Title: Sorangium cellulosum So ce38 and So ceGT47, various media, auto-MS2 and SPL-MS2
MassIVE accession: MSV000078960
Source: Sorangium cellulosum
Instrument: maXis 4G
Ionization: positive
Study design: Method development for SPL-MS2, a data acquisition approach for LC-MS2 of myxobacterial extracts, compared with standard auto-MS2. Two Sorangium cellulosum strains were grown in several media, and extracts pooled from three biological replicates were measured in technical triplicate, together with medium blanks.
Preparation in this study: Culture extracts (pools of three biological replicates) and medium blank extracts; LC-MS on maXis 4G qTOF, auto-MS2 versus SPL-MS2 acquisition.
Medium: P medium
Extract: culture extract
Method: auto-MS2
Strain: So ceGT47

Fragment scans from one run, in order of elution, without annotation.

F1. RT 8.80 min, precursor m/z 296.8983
166.0336, 86
222.0947, 1000
223.0970, 125
282.0496, 63

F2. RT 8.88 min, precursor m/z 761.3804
236.1093, 45
236.1630, 47
254.1752, 136
266.1741, 115
267.1779, 44
278.1759, 23
293.1325, 24
296.1853, 137
314.1956, 389
314.2637, 24
315.1991, 98
332.2064, 1000
333.2108, 218
334.2132, 38
381.2236, 23
392.2243, 25
627.3777, 26
663.4012, 40
664.4053, 33
683.7169, 24
752.4292, 23
758.3756, 23

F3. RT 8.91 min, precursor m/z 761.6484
236.1647, 45
254.1767, 84
266.1755, 196
267.1803, 51
278.1769, 34
293.1285, 46
296.1850, 141
314.1960, 324
315.1996, 108
316.2001, 41
325.2159, 33
332.2057, 1000
333.2090, 246
334.2139, 46
540.2318, 42
557.3083, 33
663.4004, 34
696.3857, 34
727.6428, 39
733.1122, 37
739.8755, 35
759.0250, 35

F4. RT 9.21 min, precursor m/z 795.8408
236.1109, 879
237.1134, 115
238.1065, 31
254.1205, 23
293.1322, 1000
294.1345, 182
295.1289, 45
380.1634, 178
381.1662, 44
398.1742, 218
399.1767, 52

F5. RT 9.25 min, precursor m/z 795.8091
236.1109, 775
237.1136, 129
238.1072, 37
254.1202, 22
293.1320, 1000
294.1350, 162
295.1309, 42
380.1633, 182
381.1665, 48
398.1740, 223
399.1772, 60
400.1738, 20

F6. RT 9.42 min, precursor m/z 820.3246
188.0546, 72
216.0858, 64
250.1261, 606
251.1260, 65
252.1202, 57
277.1025, 785
278.1077, 95
295.1137, 102
307.1473, 1000
308.1499, 252
309.1514, 68
378.1855, 94
396.1932, 227
397.1969, 60
514.1860, 47
522.2225, 151
540.2377, 44
565.2363, 54
583.2408, 834
584.2454, 346
585.2416, 100
601.2530, 75

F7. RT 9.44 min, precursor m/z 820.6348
188.0559, 74
216.0871, 68
250.1259, 550
251.1298, 88
252.1181, 71
277.1030, 533
278.1043, 102
295.1148, 130
307.1469, 1000
308.1512, 196
309.1437, 101
378.1861, 69
396.1934, 254
522.2263, 116
540.2392, 59
565.2292, 53
583.2412, 910
584.2419, 273
585.2393, 54
588.3536, 55
601.2509, 94
649.7213, 53

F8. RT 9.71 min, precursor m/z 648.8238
250.1259, 1000
251.1283, 248
266.1199, 198
267.1275, 82
268.1362, 134
278.1212, 196
296.1293, 96
354.1897, 150
372.1974, 140
384.1992, 95
396.1973, 95
400.1929, 130
442.2025, 124
460.2139, 196
576.3141, 127
594.3219, 335
595.3258, 155
612.3339, 350
613.3355, 269
630.3450, 585
631.3468, 236
632.3481, 116

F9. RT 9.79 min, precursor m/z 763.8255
236.1105, 1000
237.1135, 152
238.1070, 43
254.1206, 46
293.1319, 834
294.1347, 159
295.1287, 56
382.1793, 325
383.1818, 89
384.1793, 24

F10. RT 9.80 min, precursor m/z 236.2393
152.0155, 391
208.1156, 1000

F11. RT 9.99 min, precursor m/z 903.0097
250.1263, 598
251.1288, 101
252.1221, 27
307.1475, 1000
308.1503, 212
309.1453, 45
394.1793, 196
395.1821, 46
412.1898, 405
413.1926, 93
414.1883, 28

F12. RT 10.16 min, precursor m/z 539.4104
195.0622, 205
250.1264, 89
281.1006, 884
282.1034, 147
367.1353, 1000
368.1392, 289
396.7253, 74
396.9669, 80
453.1736, 589
454.1756, 123
501.2582, 103
517.2414, 83

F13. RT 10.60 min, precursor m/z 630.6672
250.1257, 1000
251.1299, 246
252.1214, 100
268.1371, 200
278.1200, 199
279.1194, 113
309.1832, 97
354.1851, 80
372.2000, 107
384.2035, 90
396.1951, 108
400.1906, 88
442.2048, 291
443.2104, 121
460.2129, 432
461.2155, 96
558.3016, 182
576.3069, 196
594.3229, 268
595.3281, 116
612.3333, 715
613.3369, 290

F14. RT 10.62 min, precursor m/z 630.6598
222.1310, 155
250.1259, 1000
251.1308, 260
268.1355, 346
278.1198, 262
279.1230, 149
296.1293, 146
316.2858, 256
382.1795, 144
396.1983, 173
400.1908, 149
442.2042, 359
443.2078, 223
460.2155, 579
558.3027, 173
576.3118, 256
594.3248, 503
595.3238, 254
597.3282, 162
612.3338, 897
613.3387, 372
614.3384, 192

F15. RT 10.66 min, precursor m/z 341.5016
168.1383, 52
177.1678, 24
237.2215, 36
238.2185, 27
294.1640, 28
294.2789, 1000
295.2825, 220
306.2814, 40
323.3043, 139
324.2894, 168
325.2891, 36

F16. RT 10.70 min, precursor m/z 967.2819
332.2214, 24
360.2159, 28
368.2935, 25
378.2271, 28
394.3098, 20
420.2890, 23
438.2994, 112
439.2997, 40
456.3110, 578
457.3134, 176
458.3148, 28
474.3220, 1000
475.3245, 270
476.3267, 48

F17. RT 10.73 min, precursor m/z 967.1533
332.2213, 24
360.2161, 30
378.2267, 26
438.2996, 104
439.2998, 38
456.3113, 519
457.3135, 152
458.3163, 24
474.3221, 1000
475.3249, 274
476.3261, 47

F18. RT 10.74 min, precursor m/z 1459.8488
456.3102, 115
457.3128, 29
474.3217, 1000
475.3244, 286
476.3264, 51

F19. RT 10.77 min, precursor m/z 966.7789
332.2214, 29
360.2168, 36
368.2941, 32
378.2272, 34
394.3103, 24
420.2883, 21
438.2994, 127
439.3009, 39
456.3107, 567
457.3132, 192
458.3164, 39
474.3215, 1000
475.3244, 290
476.3269, 59

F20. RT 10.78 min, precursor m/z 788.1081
235.2032, 34
287.1628, 40
296.2573, 253
297.2611, 92
298.2708, 33
314.2676, 166
315.2714, 51
360.2167, 59
368.2929, 43
378.2243, 40
394.3097, 40
420.2898, 59
438.2982, 167
439.2866, 52
439.3051, 70
440.2944, 35
456.3094, 695
457.3136, 297
458.3175, 45
474.3207, 1000
475.3236, 318
476.3282, 70

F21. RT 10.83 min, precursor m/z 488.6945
146.0816, 1000
158.0821, 275
187.1112, 275
199.1501, 214
201.1266, 223
207.1025, 207
207.1377, 240
209.1325, 299
211.1494, 312
227.1788, 255
257.1521, 197
336.2163, 218
346.2365, 408
364.2492, 286
374.2312, 264
382.3096, 330
392.2438, 492
452.3175, 271
470.3256, 967
471.3295, 544
474.3214, 714
475.3112, 247

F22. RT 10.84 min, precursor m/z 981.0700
146.0820, 78
364.2481, 28
392.2425, 57
470.3248, 127
471.3286, 39
488.3363, 1000
489.3388, 400
490.3404, 73

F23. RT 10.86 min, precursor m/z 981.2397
146.0808, 21
364.2483, 26
392.2409, 51
452.3124, 21
457.2953, 22
470.3250, 131
471.3286, 50
474.3198, 31
475.3071, 21
488.3360, 1000
489.3388, 362
490.3416, 98
493.3148, 28
620.2907, 26
841.2258, 23

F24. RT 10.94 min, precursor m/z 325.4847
236.1100, 140
237.1130, 23
237.2206, 44
250.1257, 23
266.2431, 25
308.2946, 1000
309.2980, 205

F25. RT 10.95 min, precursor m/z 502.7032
159.1148, 52
160.0969, 1000
161.1001, 97
163.1093, 64
175.1492, 48
187.1475, 78
197.1325, 52
202.1075, 180
217.1606, 47
233.1516, 48
270.1700, 77
308.2945, 92
336.2181, 56
343.1912, 55
350.2341, 86
378.2640, 502
379.2672, 184
388.2477, 101
406.2577, 400
407.2627, 97
484.3413, 195
485.3440, 89

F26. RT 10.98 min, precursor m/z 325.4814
219.2113, 27
236.1096, 75
237.2200, 58
266.2478, 22
270.1710, 22
308.2947, 1000
309.2979, 206
310.3004, 31

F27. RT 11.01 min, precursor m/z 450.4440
173.0227, 36
216.0620, 27
217.1925, 37
235.2065, 24
278.2475, 196
278.2904, 20
279.2490, 47
298.2731, 37
309.2419, 1000
310.2453, 270
311.2488, 32
325.3216, 58
326.3250, 25
386.9051, 26

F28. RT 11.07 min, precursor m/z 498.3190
155.9632, 154
159.1163, 188
160.0968, 1000
161.0962, 240
170.0814, 280
199.1474, 207
200.0911, 178
201.1654, 147
202.1076, 283
215.1440, 133
229.1571, 154
240.1187, 140
270.1707, 176
350.2268, 133
360.2566, 124
378.2628, 755
406.2566, 549
480.3145, 185
484.3395, 292
485.3417, 150
498.3203, 494

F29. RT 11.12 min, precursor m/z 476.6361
177.1628, 59
185.1314, 67
195.1154, 53
197.1316, 62
199.1512, 49
200.0925, 54
206.1174, 69
213.1653, 60
224.1286, 57
225.1286, 57
233.1904, 55
276.1582, 54
304.1904, 131
311.1629, 54
332.2221, 53
370.3089, 209
396.3264, 78
422.3058, 77
440.3145, 321
441.3182, 103
458.3253, 1000
459.3282, 284

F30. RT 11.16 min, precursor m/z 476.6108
159.1181, 47
175.1489, 47
187.1490, 62
199.1484, 46
206.1178, 46
224.1278, 86
225.1635, 55
233.1896, 62
250.1426, 47
287.1629, 47
304.1899, 121
370.3093, 303
371.3115, 94
388.2454, 62
396.3256, 146
422.3033, 130
423.2895, 62
440.3152, 443
441.3160, 178
458.3257, 1000
459.3286, 417
460.3324, 61

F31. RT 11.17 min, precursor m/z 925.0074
167.1442, 27
224.1259, 39
287.1632, 37
304.1889, 51
309.2424, 24
332.2238, 33
350.2317, 28
370.3125, 45
396.3260, 21
423.2860, 30
440.3154, 102
441.2957, 74
450.2625, 74
458.3250, 857
459.3284, 284
460.3310, 42
476.3357, 1000
477.3388, 330
478.3430, 101
479.3428, 24
516.3669, 27

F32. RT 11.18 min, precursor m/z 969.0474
370.3083, 66
396.3255, 51
440.3186, 88
441.2972, 87
450.2579, 61
458.3251, 592
459.3280, 198
460.3371, 73
476.3357, 1000
477.3389, 310
478.3409, 76
498.3162, 35
516.3672, 492
517.3712, 498
518.3742, 110
519.3774, 52

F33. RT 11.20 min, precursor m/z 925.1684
224.1286, 35
233.1896, 29
304.1890, 41
305.1950, 31
350.2273, 30
370.3135, 37
396.3252, 35
423.2908, 27
440.3150, 57
441.2992, 78
442.3036, 25
450.2584, 67
458.3247, 567
459.3286, 214
476.3352, 1000
477.3406, 301
478.3434, 70
516.3676, 381
517.3705, 189
518.3685, 24
880.9061, 25
917.8360, 25

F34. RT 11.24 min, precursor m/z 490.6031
146.0810, 214
237.1662, 224
274.3037, 258
281.1499, 173
336.9135, 237
384.3234, 359
391.4762, 227
454.3319, 305
472.3397, 1000
473.3460, 244
476.3349, 648

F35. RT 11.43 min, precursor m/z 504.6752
160.0971, 1000
161.1010, 122
171.1152, 79
173.1310, 90
185.1314, 93
187.1481, 118
199.1487, 88
202.1084, 237
207.1015, 100
211.1489, 116
270.1696, 147
297.2614, 82
308.1813, 134
309.1858, 107
336.2149, 74
350.2321, 164
378.2640, 126
400.3261, 165
423.2886, 88
426.2603, 128
486.3568, 388
487.3584, 77

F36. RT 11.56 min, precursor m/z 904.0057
216.0636, 21
280.2651, 25
311.2580, 1000
312.2610, 248
313.2617, 42
452.2764, 239
453.2778, 62

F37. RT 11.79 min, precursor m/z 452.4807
216.0624, 29
237.2206, 28
280.2635, 917
281.2662, 235
282.2685, 22
311.2584, 1000
312.2615, 233
313.2636, 26

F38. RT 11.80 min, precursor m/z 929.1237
216.0635, 33
280.2641, 43
311.2582, 597
312.2610, 144
391.2228, 69
434.2664, 234
435.2690, 56
452.2772, 1000
453.2801, 234
454.2814, 38

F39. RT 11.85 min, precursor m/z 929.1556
216.0628, 22
280.2632, 39
281.2652, 24
311.2580, 580
312.2604, 133
391.2236, 52
434.2650, 219
435.2682, 54
452.2769, 1000
453.2797, 244
454.2812, 45

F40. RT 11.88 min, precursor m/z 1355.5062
311.2581, 71
434.2664, 101
435.2685, 22
452.2766, 1000
453.2791, 301
454.2827, 47
903.5471, 80
904.5505, 49

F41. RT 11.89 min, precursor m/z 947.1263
280.2618, 62
311.2580, 611
312.2606, 90
391.2226, 112
431.2182, 34
434.2653, 242
435.2719, 68
452.2766, 1000
453.2793, 268
454.2816, 59
474.2581, 54
494.3292, 39
903.5397, 34

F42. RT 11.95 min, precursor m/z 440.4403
236.1114, 124
237.1139, 39
268.2632, 114
285.2444, 42
299.2580, 1000
300.2605, 264
301.2641, 35

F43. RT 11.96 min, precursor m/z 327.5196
239.2365, 81
256.2618, 83
257.2639, 43
310.3103, 1000
311.3138, 190

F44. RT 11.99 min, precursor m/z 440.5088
216.0627, 25
236.1104, 36
243.2331, 27
268.2637, 142
269.2653, 37
299.2582, 1000
300.2611, 275
301.2643, 25

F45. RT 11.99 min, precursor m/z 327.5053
223.0777, 37
239.2358, 61
256.2628, 112
299.2573, 218
300.2628, 100
310.3107, 1000
311.3136, 155
312.3184, 42

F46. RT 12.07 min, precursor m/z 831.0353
216.0644, 38
268.2626, 68
299.2579, 808
300.2609, 156
379.2228, 107
422.2654, 328
423.2687, 69
440.2768, 1000
441.2791, 254
442.2830, 27

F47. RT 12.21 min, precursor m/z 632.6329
222.0950, 132
250.1255, 1000
251.1293, 170
278.1201, 284
296.1315, 59
396.1977, 101
414.2076, 74
424.1943, 96
432.2183, 60
442.2031, 209
443.2061, 69
460.2127, 187
461.2173, 78
478.2239, 49
542.3057, 60
560.3166, 131
578.3272, 108
579.3323, 54
596.3386, 243
597.3408, 102
614.3480, 157
615.3530, 89

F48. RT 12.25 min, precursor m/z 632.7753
222.0945, 146
250.1260, 1000
251.1294, 165
252.1228, 52
278.1202, 239
279.1235, 45
296.1308, 47
354.1873, 52
384.1984, 42
396.1990, 72
414.2085, 64
424.1921, 92
442.2047, 173
443.2048, 54
460.2144, 130
560.3179, 89
578.3290, 118
579.3313, 44
596.3397, 233
597.3419, 78
614.3505, 123
615.3522, 59

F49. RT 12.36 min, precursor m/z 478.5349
216.0632, 44
263.2369, 60
306.2789, 164
307.2829, 44
337.2738, 1000
338.2766, 292
339.2799, 33

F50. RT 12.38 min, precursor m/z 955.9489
216.0639, 30
263.2373, 21
306.2779, 37
325.2728, 40
337.2735, 454
338.2758, 130
417.2380, 45
460.2815, 184
461.2838, 57
478.2927, 1000
479.2945, 264
480.2981, 45

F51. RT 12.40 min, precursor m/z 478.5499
216.0633, 35
263.2370, 35
306.2793, 122
307.2821, 28
337.2738, 1000
338.2769, 251
339.2797, 30
466.2920, 34

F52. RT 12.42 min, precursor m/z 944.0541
216.0630, 90
263.2364, 33
294.2775, 61
306.2785, 76
325.2737, 513
326.2768, 130
337.2729, 532
338.2766, 204
405.2383, 75
417.2398, 67
448.2821, 203
449.2841, 37
460.2804, 228
461.2849, 35
462.2898, 32
466.2923, 978
467.2945, 232
468.2954, 64
478.2921, 1000
479.2954, 299
480.2961, 97
614.3472, 57

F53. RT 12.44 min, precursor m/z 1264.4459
250.1260, 37
460.2133, 36
560.3182, 27
578.3284, 88
579.3316, 37
596.3405, 651
597.3433, 263
598.3425, 77
599.3420, 21
614.3514, 1000
615.3538, 387
616.3527, 104
617.3521, 22

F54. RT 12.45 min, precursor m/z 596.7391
165.1260, 67
250.1252, 1000
251.1278, 214
262.1258, 62
268.1369, 67
278.1206, 297
279.1229, 151
296.1292, 66
354.1879, 326
358.1833, 74
372.1994, 246
384.1943, 71
396.1953, 81
398.2134, 69
414.2109, 106
442.2033, 106
460.2154, 176
461.2175, 81
547.4980, 62
560.3153, 96
578.3278, 419
579.3301, 183

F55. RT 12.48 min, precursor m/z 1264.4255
250.1254, 42
278.1205, 33
460.2144, 46
560.3172, 34
578.3280, 109
579.3315, 40
596.3403, 726
597.3427, 262
598.3422, 77
614.3511, 1000
615.3533, 389
616.3527, 112
617.3519, 29

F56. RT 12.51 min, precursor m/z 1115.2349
250.1250, 118
251.1291, 44
278.1212, 57
354.1905, 32
372.1975, 38
414.2091, 49
442.2034, 40
444.2163, 29
460.2133, 76
461.2169, 31
560.3173, 78
561.3242, 39
578.3276, 219
579.3289, 91
580.3351, 44
596.3387, 713
597.3421, 353
598.3419, 115
614.3497, 1000
615.3523, 477
616.3530, 129
617.3455, 36

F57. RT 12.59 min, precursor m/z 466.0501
217.0654, 42
251.2351, 55
294.2801, 146
295.2815, 77
311.2573, 176
325.2725, 1000
326.2758, 136
327.2802, 68

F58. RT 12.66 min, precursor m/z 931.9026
216.0638, 47
294.2793, 25
313.2726, 43
325.2733, 568
326.2769, 131
327.2783, 27
405.2396, 78
448.2815, 265
449.2849, 52
450.2892, 26
466.2921, 1000
467.2944, 274
468.2995, 45

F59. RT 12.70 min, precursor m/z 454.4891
239.2377, 59
257.2479, 187
282.2782, 90
313.2337, 46
313.2737, 1000
314.2768, 400
315.2757, 44

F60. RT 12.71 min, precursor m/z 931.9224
216.0607, 55
294.2782, 115
299.2625, 40
313.2735, 84
325.2740, 587
326.2758, 154
405.2382, 68
406.2458, 44
448.2823, 234
449.2845, 73
466.2911, 1000
467.2960, 304
468.2971, 75
